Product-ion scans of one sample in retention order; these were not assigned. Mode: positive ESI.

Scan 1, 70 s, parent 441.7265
m/z (Th)	Abundance
155.0795	1.000
147.0765	0.891
143.0820	0.568
286.1453	0.568
112.0486	0.546
226.1167	0.530
268.1332	0.514
398.2178	0.486
300.1458	0.443
171.1102	0.415

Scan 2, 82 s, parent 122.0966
m/z (Th)	Abundance
103.0540	1.000
105.0699	0.972
79.0542	0.557
105.0439	0.316
77.0369	0.270
91.0538	0.122
106.0769	0.121
80.0555	0.099
95.0492	0.089
78.0456	0.083

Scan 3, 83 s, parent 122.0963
m/z (Th)	Abundance
105.0697	1.000
79.0542	0.770
103.0541	0.762
77.0389	0.222
104.0583	0.144
95.0473	0.089
78.0423	0.088
80.0481	0.087
106.0732	0.083
91.0560	0.075

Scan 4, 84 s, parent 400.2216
m/z (Th)	Abundance
127.0855	1.000
244.1303	0.782
245.1124	0.550
155.0813	0.410
129.0995	0.370
141.1030	0.295
169.1322	0.290
302.1329	0.290
169.0995	0.255
144.0664	0.247

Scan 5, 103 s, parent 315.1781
m/z (Th)	Abundance
130.0654	1.000
167.0786	0.316
169.0943	0.294
198.0233	0.290
298.1560	0.228
131.0673	0.181
203.1014	0.159
139.0854	0.155
129.1006	0.148
218.9096	0.146

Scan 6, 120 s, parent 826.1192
m/z (Th)	Abundance
622.0277	1.000
188.0702	0.533
623.0280	0.160
205.0996	0.111
540.0073	0.055
146.0631	0.052
189.0763	0.050
249.0562	0.040

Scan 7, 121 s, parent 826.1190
m/z (Th)	Abundance
622.0290	1.000
188.0712	0.376
623.0361	0.167
205.0989	0.154

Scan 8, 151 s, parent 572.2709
m/z (Th)	Abundance
173.0930	1.000
189.0876	0.273
541.2222	0.194
229.1558	0.192
86.0975	0.144
171.0772	0.132
251.1516	0.115
318.1442	0.108
403.2387	0.092
263.1411	0.090

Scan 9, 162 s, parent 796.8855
m/z (Th)	Abundance
415.2340	1.000
416.2359	0.434
211.1442	0.319
183.1496	0.266
796.8757	0.231
318.1888	0.158
444.2263	0.156
86.0943	0.145
127.0891	0.145
629.3046	0.134

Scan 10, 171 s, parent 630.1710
m/z (Th)	Abundance
303.0859	1.000
476.1154	0.559
331.0979	0.550
325.0729	0.288
331.0673	0.168
304.0887	0.161
483.1093	0.149
85.0272	0.142
377.0563	0.134
129.0529	0.130

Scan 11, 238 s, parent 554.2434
m/z (Th)	Abundance
554.2432	1.000
536.2363	0.147
489.5195	0.054
538.2292	0.052
421.8284	0.043
458.7717	0.040
252.9327	0.039
300.8330	0.039
86.0572	0.038
384.9435	0.037

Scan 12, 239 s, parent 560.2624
m/z (Th)	Abundance
560.2628	1.000
506.2254	0.058
558.2438	0.046
524.2599	0.045
554.2537	0.043
540.2256	0.041
516.1792	0.028
227.1093	0.027
513.1965	0.026
486.1577	0.025

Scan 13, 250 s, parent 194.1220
m/z (Th)	Abundance
135.0446	1.000
107.0480	0.670
133.9844	0.132
85.9451	0.123
105.0659	0.121
98.9571	0.109
149.1107	0.097
146.1003	0.095
123.0419	0.093
133.0324	0.089

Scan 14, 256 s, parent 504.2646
m/z (Th)	Abundance
504.2632	1.000
486.2514	0.296
487.2520	0.078
502.3206	0.066
486.1882	0.061
488.2864	0.059
166.8631	0.058
87.0284	0.057
184.0757	0.057
450.2470	0.055

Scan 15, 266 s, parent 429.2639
m/z (Th)	Abundance
429.2603	1.000
334.9725	0.131
143.9737	0.123
218.9361	0.121
281.9505	0.113
327.0271	0.113
232.1209	0.099
335.2271	0.099
234.8981	0.095
350.8500	0.089

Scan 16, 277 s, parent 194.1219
m/z (Th)	Abundance
135.0451	1.000
107.0486	0.436
109.9249	0.195
136.0464	0.160
185.9272	0.148
98.0589	0.139
170.9115	0.124
139.9956	0.112
194.1197	0.099
137.0479	0.086

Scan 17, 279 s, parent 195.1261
m/z (Th)	Abundance
135.0427	1.000
107.0488	0.503
98.0639	0.101
89.0400	0.081
113.9424	0.081
152.9017	0.073
154.0778	0.070
176.1413	0.069
126.9556	0.066
95.0502	0.057

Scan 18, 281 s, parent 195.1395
m/z (Th)	Abundance
135.0437	1.000
107.0493	0.683
118.9220	0.094
75.0664	0.089
192.8915	0.088
154.0774	0.084
179.9860	0.083
91.0556	0.080
95.0483	0.075
192.8673	0.075

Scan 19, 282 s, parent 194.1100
m/z (Th)	Abundance
107.0493	1.000
135.0436	0.916
136.0429	0.190
108.0566	0.138
92.8984	0.126
152.9368	0.124
154.9434	0.114
98.9807	0.107
150.9354	0.097
112.9906	0.093

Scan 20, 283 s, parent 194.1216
m/z (Th)	Abundance
135.0449	1.000
107.0484	0.548
136.0483	0.150
130.9632	0.085
136.9355	0.084
95.0618	0.081
152.1098	0.077
159.9873	0.076
84.9597	0.074
149.0441	0.074

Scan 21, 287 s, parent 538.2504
m/z (Th)	Abundance
538.2515	1.000
520.2377	0.173
184.0753	0.134
502.2337	0.109
503.2306	0.107
521.2592	0.084
210.0763	0.048
409.8090	0.044
432.8774	0.044
286.1843	0.043

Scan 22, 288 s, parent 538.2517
m/z (Th)	Abundance
538.2524	1.000
520.2377	0.262
502.2359	0.155
210.8574	0.053
327.7820	0.053
431.1612	0.052
461.1339	0.052
413.0890	0.050
444.1381	0.049
291.8905	0.047

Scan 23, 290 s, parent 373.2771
m/z (Th)	Abundance
355.2607	1.000
254.2033	0.281
227.1424	0.255
159.1182	0.250
199.1500	0.210
145.0993	0.202
133.1027	0.194
245.1492	0.188
241.2015	0.186
213.1743	0.164

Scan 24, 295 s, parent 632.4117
m/z (Th)	Abundance
355.2626	1.000
356.2679	0.305
465.2543	0.267
373.2745	0.253
447.2400	0.123
431.2775	0.112
466.2542	0.098
483.2709	0.052
448.2477	0.051
410.2567	0.047

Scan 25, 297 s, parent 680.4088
m/z (Th)	Abundance
355.2621	1.000
373.2751	0.297
356.2664	0.272
465.2563	0.152
623.4077	0.108
632.4102	0.097
545.2198	0.093
428.7714	0.083
651.3845	0.082
483.2639	0.078

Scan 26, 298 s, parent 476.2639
m/z (Th)	Abundance
355.2647	1.000
465.2520	0.820
447.2449	0.692
356.2683	0.521
448.2444	0.402
466.2560	0.346
211.1519	0.106
337.2595	0.098
107.0888	0.095
432.2658	0.087

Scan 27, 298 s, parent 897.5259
m/z (Th)	Abundance
489.2364	1.000
490.2386	0.269
453.2567	0.233
491.2343	0.219
355.2633	0.209
856.5285	0.156
431.2860	0.140
94.0639	0.102
855.5155	0.101
120.0830	0.071

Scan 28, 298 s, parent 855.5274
m/z (Th)	Abundance
855.5309	1.000
465.2535	0.490
414.2992	0.371
447.2423	0.348
466.2561	0.144
373.2700	0.138
355.2721	0.135
431.2755	0.118
447.2964	0.116
448.2674	0.100

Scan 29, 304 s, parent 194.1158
m/z (Th)	Abundance
135.0448	1.000
107.0482	0.271
136.0454	0.110
141.9714	0.074
169.0162	0.062
85.9465	0.061
132.0523	0.061
134.9411	0.059
107.9307	0.056
170.9144	0.053

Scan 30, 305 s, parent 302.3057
m/z (Th)	Abundance
302.3081	1.000
88.0768	0.355
106.0887	0.170
102.0902	0.110
284.2924	0.103
151.9831	0.097
285.2925	0.090
185.9344	0.083
228.0404	0.083
280.1266	0.082

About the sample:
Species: Gardnerella vaginalis
MS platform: maXis
Method: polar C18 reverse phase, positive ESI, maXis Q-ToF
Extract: methanol
Time: 72 h anaerobic incubation
Medium: fecal culture medium with bile salts
Material: bacterial culture
Strain: Gardnerella vaginalis UPII 315_A
Data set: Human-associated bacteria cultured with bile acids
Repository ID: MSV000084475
